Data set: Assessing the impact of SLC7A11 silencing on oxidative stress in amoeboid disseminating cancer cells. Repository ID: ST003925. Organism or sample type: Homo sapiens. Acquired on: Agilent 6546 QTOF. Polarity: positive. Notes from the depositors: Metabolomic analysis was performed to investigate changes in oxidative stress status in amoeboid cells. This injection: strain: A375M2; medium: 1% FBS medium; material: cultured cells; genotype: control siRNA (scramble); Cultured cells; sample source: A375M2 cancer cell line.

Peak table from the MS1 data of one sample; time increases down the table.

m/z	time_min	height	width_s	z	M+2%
323.144	15.18	6.8e3	15	-	-
500.375	15.18	5.4e3	11	-	-
351.128	15.20	6.6e3	40	-	-
288.288	15.21	1.3e4	6	1	-
343.293	15.23	2.1e4	6	1	-
240.231	15.23	1.7e4	6	-	-
519.145	15.23	1.2e4	5	-	-
365.275	15.23	1.1e4	6	1	-
353.155	15.23	6.1e3	6	-	-
392.154	15.26	7.8e3	44	-	-
400.200	15.28	1.1e4	17	-	-
341.314	15.28	7.2e3	5	-	-
323.304	15.30	8.5e3	5	-	-
509.099	15.30	6.2e3	4	-	-
475.322	15.31	7.9e3	228	-	-
339.176	15.31	5.1e3	7	-	-
472.191	15.33	7.9e3	5	-	-
246.126	15.33	6.7e3	6	-	-
267.095	15.33	5.1e3	6	-	-
355.330	15.33	4.9e3	8	-	-
359.239	15.35	6.8e3	8	-	-
358.366	15.35	5.7e3	5	-	-
353.387	15.36	1.3e4	10	1	-
356.350	15.36	5.4e3	8	-	-
351.133	15.43	1.3e4	8	1	-
373.118	15.43	7.6e3	7	-	-
466.239	15.45	1.2e4	5	1	-
353.314	15.45	5.4e3	7	-	-
773.268	15.45	5.1e3	6	-	-
200.236	15.46	2.2e4	6	-	-
414.330	15.48	1.3e4	5	-	-
485.233	15.48	7.9e3	9	1	-
320.293	15.48	6.1e3	5	-	-
355.280	15.48	5.6e3	99	-	-
441.207	15.50	2.4e4	6	1	-
244.262	15.50	1.9e4	5	1	-
242.916	15.50	1.2e4	322	-	-
254.247	15.50	6.7e3	5	-	-
664.201	15.50	5.4e3	5	-	-
428.827	15.51	5.8e3	44	-	-
555.089	15.51	4.9e3	42	-	-
564.391	15.53	7.3e3	6	-	-
471.217	15.55	1.3e4	22	1	-
227.124	15.55	9.7e3	7	-	-
353.155	15.55	7.9e3	5	-	-
436.155	15.55	7.1e3	10	-	-
358.148	15.56	6.7e3	72	-	-
320.202	15.58	1.5e4	6	1	-
443.230	15.58	1.3e4	5	1	-
263.235	15.58	6.4e3	40	-	-
318.277	15.58	6.2e3	5	-	-
279.092	15.60	1.9e4	6	1	-
242.283	15.60	8.6e3	7	-	-
308.257	15.61	2.3e4	5	-	-
585.401	15.61	2.3e4	10	1	15
426.162	15.63	1.8e4	5	-	-
354.337	15.63	6.9e3	25	-	-
616.173	15.63	5.8e3	8	1	-
346.293	15.65	1.5e4	6	-	-
118.086	15.65	7.4e3	69	-	-
399.305	15.66	5.8e3	117	-	-
354.345	15.66	5.4e3	30	-	-
469.202	15.68	6.6e3	21	-	-
346.308	15.68	6.1e3	5	-	-
475.391	15.70	9.6e3	6	1	-
441.207	15.70	6.9e3	8	-	-
310.270	15.70	6.8e3	5	-	-
503.316	15.70	5.5e3	13	1	-
351.128	15.73	5.6e3	31	-	-
304.885	15.75	7.6e3	227	-	-
249.156	15.75	6.5e3	93	-	-
402.356	15.76	1.5e4	12	1	-
431.259	15.76	1.2e4	10	-	-
244.262	15.78	1.2e4	5	-	-
348.324	15.78	6.0e3	5	-	-
367.134	15.80	1.2e4	6	-	-
356.349	15.80	6.2e3	13	-	-
367.150	15.80	5.9e3	38	-	-
332.329	15.83	1.5e4	11	1	-
628.342	15.83	1.1e4	5	1	-
547.240	15.83	8.7e3	5	-	-
253.139	15.83	5.0e3	7	-	-
228.267	15.88	2.0e4	6	1	-
387.320	15.88	1.2e4	5	1	-
276.268	15.88	6.1e3	6	-	-
295.090	15.90	8.5e3	7	-	-
228.242	15.91	1.7e4	5	-	-
387.140	15.91	1.4e4	5	1	-
280.262	15.93	1.0e4	6	-	-
110.008	15.93	7.3e3	19	-	-
269.257	15.93	7.0e3	6	-	-
315.299	15.95	1.6e4	6	1	-
611.243	15.98	1.5e4	8	1	-
391.207	16.00	8.6e3	7	-	-
627.217	16.00	6.1e3	7	1	-
270.278	16.01	1.2e4	7	-	-
225.195	16.01	7.1e3	7	-	-
220.204	16.01	6.9e3	6	-	-
348.324	16.01	6.8e3	5	-	-
409.236	16.01	6.0e3	70	-	-
